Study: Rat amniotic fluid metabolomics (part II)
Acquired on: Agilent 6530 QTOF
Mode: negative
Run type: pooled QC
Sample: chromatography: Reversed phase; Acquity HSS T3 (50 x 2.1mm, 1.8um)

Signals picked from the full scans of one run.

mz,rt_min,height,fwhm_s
653.456,22.68,1.9e4,2
303.233,22.69,1.9e6,3
371.221,22.69,5.3e4,3
635.511,22.69,3.4e4,3
629.456,22.69,3.3e4,3
363.209,22.69,3.0e4,2
511.400,22.69,2.2e4,4
403.158,22.69,1.8e4,3
690.397,22.69,1.4e4,2
361.192,22.69,1.1e4,3
339.210,22.70,1.2e5,3
443.317,22.70,4.3e4,3
605.455,22.70,3.4e4,3
439.348,22.70,3.4e4,3
419.316,22.70,3.1e4,3
802.597,22.70,2.8e4,3
666.396,22.70,2.2e4,3
401.290,22.70,1.7e4,3
667.411,22.70,1.4e4,3
422.133,22.70,1.2e4,3
279.233,22.70,3.0e6,2
315.210,22.70,1.4e5,3
311.169,22.70,1.1e5,3
347.221,22.70,6.9e4,3
116.928,22.70,6.5e4,3
611.507,22.70,5.3e4,3
325.238,22.70,4.0e4,3
625.523,22.70,3.3e4,4
559.471,22.70,3.0e4,3
463.343,22.70,2.8e4,6
489.359,22.70,2.1e4,3
535.400,22.70,1.9e4,4
379.264,22.70,1.4e4,3
379.159,22.71,8.2e4,3
398.133,22.71,7.6e4,3
581.455,22.71,4.2e4,3
642.397,22.71,4.2e4,3
643.413,22.71,3.1e4,3
515.374,22.71,1.7e4,3
337.192,22.71,1.4e4,4
267.233,22.75,3.8e4,3
509.385,22.77,1.2e4,10
329.249,22.78,1.3e5,3
464.318,22.78,3.9e4,3
559.398,22.81,2.5e4,4
445.334,22.82,3.4e5,4
537.418,22.82,2.8e5,4
367.244,22.82,5.5e4,3
465.358,22.82,4.4e4,3
587.507,22.82,4.1e4,2
421.332,22.82,2.8e4,6
299.259,22.82,2.2e4,4
379.270,22.82,1.2e4,7
255.233,22.83,2.3e6,2
305.249,22.83,3.5e5,2
539.432,22.83,2.4e5,3
311.169,22.83,1.3e5,3
301.239,22.83,1.3e5,2
447.348,22.83,1.1e5,3
374.133,22.83,7.8e4,3
355.158,22.83,7.3e4,3
116.928,22.83,7.1e4,3
601.523,22.83,6.8e4,3
511.469,22.83,6.6e4,2
391.289,22.83,6.4e4,12
517.390,22.83,5.8e4,3
885.552,22.83,5.0e4,3
323.220,22.83,4.5e4,3
291.209,22.83,3.3e4,3
594.399,22.83,3.3e4,3
533.453,22.83,2.9e4,3
595.421,22.83,2.5e4,2
341.228,22.83,2.4e4,3
433.333,22.83,2.2e4,3
519.404,22.83,2.1e4,6
313.187,22.83,1.7e4,3
459.347,22.83,1.5e4,3
561.413,22.83,1.5e4,5
471.346,22.83,1.3e4,3
467.375,22.84,1.7e5,4
329.249,22.84,1.1e5,3
511.401,22.84,3.3e4,4
565.447,22.84,2.5e4,3
383.257,22.84,2.1e4,12
365.226,22.84,2.1e4,2
481.317,22.84,1.4e4,4
489.357,22.85,1.8e4,7
134.894,22.89,1.3e4,32
591.464,22.90,1.1e5,4
573.453,22.90,5.3e4,4
281.249,22.90,4.4e6,3
317.226,22.90,1.8e5,3
447.349,22.90,1.7e5,3
311.169,22.90,1.2e5,4
327.256,22.90,1.1e5,3
381.174,22.90,1.1e5,4
400.148,22.90,9.6e4,4
563.504,22.90,8.7e4,2
349.236,22.90,7.9e4,4
116.928,22.90,7.9e4,4
627.539,22.90,7.6e4,3
646.428,22.90,4.6e4,3
647.445,22.90,3.6e4,4
423.348,22.90,3.6e4,3
465.358,22.90,3.5e4,3
411.348,22.90,2.7e4,4
435.348,22.90,2.4e4,3
589.447,22.90,1.8e4,3
861.551,22.90,1.3e4,4
901.680,22.90,1.2e4,3
662.422,22.90,1.2e4,4
585.486,22.91,6.4e4,3
381.258,22.91,6.1e4,10
491.373,22.91,3.3e4,3
393.280,22.91,3.1e4,3
339.207,22.91,2.0e4,4
521.419,22.91,1.6e4,3
883.707,22.91,1.6e4,4
690.452,22.91,1.6e4,4
471.347,22.91,1.4e4,4
454.203,22.91,1.3e4,4
438.140,22.91,1.3e4,4
653.473,22.91,1.2e4,4
331.264,22.95,5.3e4,3
269.248,23.00,4.1e4,3
307.264,23.01,6.3e4,3
693.405,23.05,2.8e4,4
433.343,23.05,1.2e4,3
425.365,23.06,1.9e5,3
517.390,23.06,7.6e4,3
465.360,23.06,2.7e4,3
397.367,23.06,1.3e4,4
593.480,23.07,2.1e6,3
495.407,23.07,3.4e5,3
449.365,23.07,3.4e5,3
519.406,23.07,2.1e5,3
575.469,23.07,2.0e5,3
591.464,23.07,1.5e5,3
573.453,23.07,1.5e5,3
493.391,23.07,1.4e5,3
447.348,23.07,9.6e4,3
473.364,23.07,9.0e4,3
461.363,23.07,7.9e4,3
311.169,23.07,7.3e4,4
539.433,23.07,6.0e4,3
571.439,23.07,5.4e4,3
499.380,23.07,5.1e4,3
295.264,23.07,4.4e4,3
491.374,23.07,4.3e4,3
615.462,23.07,3.9e4,7
437.363,23.07,3.7e4,3
589.449,23.07,3.6e4,3
569.476,23.07,3.5e4,3
549.451,23.07,3.4e4,3
535.403,23.07,2.8e4,3
551.464,23.07,2.7e4,3
565.447,23.07,2.6e4,3
435.349,23.07,2.5e4,3
467.373,23.07,2.0e4,3
423.353,23.07,1.8e4,3
609.473,23.07,1.8e4,3
537.417,23.07,1.8e4,3
459.350,23.07,1.7e4,3
445.336,23.07,1.6e4,3
515.374,23.07,1.6e4,4
471.347,23.07,1.5e4,3
357.280,23.07,1.2e4,3
581.475,23.07,1.1e4,3
605.471,23.07,1.1e4,3
595.494,23.08,1.2e6,3
521.421,23.08,2.0e5,3
130.944,23.08,1.9e5,6
475.380,23.08,1.6e5,3
100.934,23.08,1.4e5,10
577.483,23.08,9.2e4,3
451.378,23.08,7.2e4,3
567.463,23.08,6.9e4,3
501.395,23.08,6.2e4,3
545.422,23.09,1.3e5,3
421.227,23.09,5.4e4,5
144.923,23.09,3.3e4,11
617.476,23.09,2.8e4,4
695.418,23.10,2.8e4,4
283.265,23.17,6.8e5,3
402.164,23.17,7.5e4,3
383.190,23.17,6.9e4,3
351.252,23.17,4.2e4,4
319.241,23.17,3.7e4,3
650.460,23.17,3.0e4,3
651.477,23.17,2.7e4,3
589.517,23.17,2.6e4,3
329.270,23.17,2.4e4,4
694.484,23.17,1.2e4,5
341.224,23.17,1.2e4,4
411.384,23.18,1.2e4,3
283.109,23.22,9.9e4,3
818.556,23.22,7.1e4,3
711.177,23.22,1.2e4,4
309.280,23.25,9.3e4,3
311.294,23.26,1.6e4,3
866.555,23.26,2.0e4,5
355.285,23.27,1.3e4,3
842.556,23.28,3.2e4,11
717.519,23.35,1.2e4,3
868.569,23.36,1.2e4,11
844.569,23.38,2.0e4,10
549.452,23.39,1.1e4,13
593.412,23.41,1.2e4,3
575.468,23.46,2.4e4,13
846.587,23.54,4.9e4,3
667.470,23.56,1.5e4,4
677.499,23.57,1.2e4,5
870.586,23.58,1.4e4,9
311.295,23.59,3.1e4,3
719.535,23.61,1.6e5,4
709.505,23.61,2.0e4,4
787.522,23.61,1.8e4,4
337.311,23.66,1.5e4,3
577.483,23.66,1.1e4,8
745.551,23.70,2.1e5,4
735.521,23.70,2.1e4,5
813.538,23.70,2.0e4,5
906.616,23.71,4.7e4,3
653.499,23.72,2.6e4,4
557.458,23.74,5.3e4,7
643.470,23.74,1.7e4,4
760.557,23.74,1.3e4,4
733.551,23.80,7.4e4,4
679.515,23.81,1.6e4,5
669.486,23.82,1.6e4,5
446.376,23.82,1.4e4,3
174.956,23.84,1.1e4,49
421.227,23.85,5.0e4,16
798.529,23.85,1.6e4,4
544.450,23.86,1.2e4,3
744.564,23.87,7.1e4,3
734.536,23.87,5.2e4,4
830.509,23.87,1.8e4,3
774.530,23.89,4.3e4,4
824.545,23.96,2.3e4,4
559.473,23.96,1.2e4,6
800.545,23.97,3.4e4,3
570.465,23.97,1.3e4,2
580.495,23.98,3.1e4,3
659.513,23.99,1.8e4,3
815.553,23.99,1.7e4,8
737.537,24.00,2.0e4,7
747.569,24.01,3.7e5,5
824.546,24.05,4.2e4,4
800.546,24.08,3.4e4,5
850.561,24.10,4.6e4,4
750.533,24.10,1.6e4,3
491.359,24.10,1.2e4,4
339.327,24.11,1.2e4,3
788.546,24.11,1.3e4,4
826.562,24.13,1.1e5,5
738.511,24.13,1.6e4,4
773.582,24.16,8.3e4,4
365.343,24.18,1.8e4,3
144.923,24.20,1.3e4,14
776.547,24.21,8.9e4,4
217.952,24.21,1.1e4,16
749.582,24.23,2.5e4,4
762.510,24.26,2.2e5,4
850.562,24.26,1.9e5,4
840.532,24.26,1.2e4,4
720.498,24.27,2.7e4,4
816.532,24.31,1.3e4,4
826.561,24.31,3.1e5,4
738.509,24.32,3.0e5,4
714.510,24.37,1.9e5,4
582.511,24.38,6.8e4,4
802.563,24.39,4.2e5,6
746.514,24.39,3.5e4,7
788.525,24.39,2.7e4,5
722.514,24.39,1.4e4,4
792.533,24.41,1.7e4,6
764.525,24.44,1.1e5,5
852.577,24.45,1.1e5,5
746.515,24.54,9.7e5,3
100.934,24.54,8.2e4,9
421.227,24.54,3.6e4,8
325.184,24.54,3.1e4,9
514.276,24.54,3.1e4,7
144.923,24.54,2.9e4,12
473.400,24.54,2.6e4,3
814.505,24.54,1.7e4,2
608.526,24.55,4.9e4,4
798.609,24.55,1.6e4,3
740.526,24.56,2.3e5,4
112.986,24.56,6.3e4,5
885.551,24.56,3.8e4,4
857.519,24.56,2.5e4,4
818.549,24.56,1.6e4,8
734.513,24.56,1.5e4,4
861.550,24.56,1.5e4,4
828.578,24.56,3.4e5,5
775.598,24.56,8.8e4,4
764.526,24.57,2.6e5,4
722.515,24.59,2.5e6,4
722.746,24.59,1.9e5,3
810.566,24.59,4.0e4,5
853.580,24.59,2.1e4,6
790.510,24.60,3.9e4,3
584.526,24.60,1.6e4,4
772.530,24.65,8.1e4,5
698.514,24.66,9.8e4,4
778.560,24.66,3.9e4,5
786.566,24.66,3.0e4,5
816.574,24.69,2.4e4,4
854.590,24.71,2.5e4,6
812.583,24.73,4.8e4,3
801.614,24.74,1.8e4,4
748.531,24.76,4.9e5,5
716.525,24.79,7.7e4,4
774.545,24.79,1.5e4,13
700.529,24.79,1.1e4,5
804.578,24.80,3.1e5,6
724.530,24.80,1.3e5,5
766.539,24.80,2.1e4,4
794.548,24.81,1.5e4,8
736.529,24.83,2.3e4,4
751.548,24.86,1.9e4,5
790.541,24.87,8.1e4,4
838.597,24.87,3.2e4,5
878.593,24.89,6.1e4,5
736.528,24.95,2.6e4,4
854.593,24.96,2.0e5,5
766.541,24.97,4.6e5,5
742.541,25.03,3.4e5,4
830.594,25.05,3.0e5,6
750.544,25.05,2.1e4,11
635.490,25.07,2.0e4,5
610.542,25.07,1.8e4,6
820.564,25.07,1.4e4,8
635.488,25.09,1.9e4,5
792.555,25.09,1.6e4,4
898.580,25.10,1.3e4,9
880.608,25.12,2.5e4,5
700.528,25.14,1.7e4,4
217.952,25.15,1.3e4,43
774.546,25.22,2.9e4,7
675.477,25.25,1.2e4,4
790.597,25.27,1.2e4,6
856.609,25.30,1.1e5,6
768.556,25.30,1.4e4,4
924.596,25.30,1.2e4,4
750.547,25.33,3.1e5,4
661.505,25.33,1.8e4,6
651.476,25.36,1.4e4,8
803.629,25.38,2.3e4,9
726.545,25.42,3.3e4,5
601.460,25.46,1.3e4,5
840.614,25.54,2.3e4,5
829.645,25.57,5.5e4,6
744.555,25.59,1.4e4,5
832.609,25.61,9.7e4,6
900.595,25.62,1.1e4,7
882.623,25.62,1.2e4,6
173.929,25.62,1.2e4,8
855.661,25.69,1.1e5,6
923.648,25.71,1.5e4,7
627.477,25.77,3.5e4,6
858.623,25.87,1.3e4,8
677.492,25.91,1.1e4,6
843.659,25.93,1.4e4,7
653.492,26.02,3.7e4,7
844.658,26.08,1.8e4,7
843.660,26.12,2.5e4,7
831.661,26.33,4.3e4,7
654.560,26.37,1.9e4,6
750.535,26.37,1.7e4,6
847.647,26.44,1.3e4,8
857.677,26.46,1.0e5,7
925.663,26.47,1.7e4,9
690.605,26.49,1.6e4,5
680.576,26.51,2.3e4,5
776.551,26.51,1.7e4,6
630.495,26.54,1.3e4,7
629.492,26.57,3.2e4,7
631.492,26.57,1.2e4,7
857.676,26.72,4.3e4,8
655.508,26.86,2.5e4,7
845.676,26.99,1.1e4,9
778.566,27.52,2.1e4,7
859.691,27.76,1.5e4,9
778.567,27.87,2.2e4,7
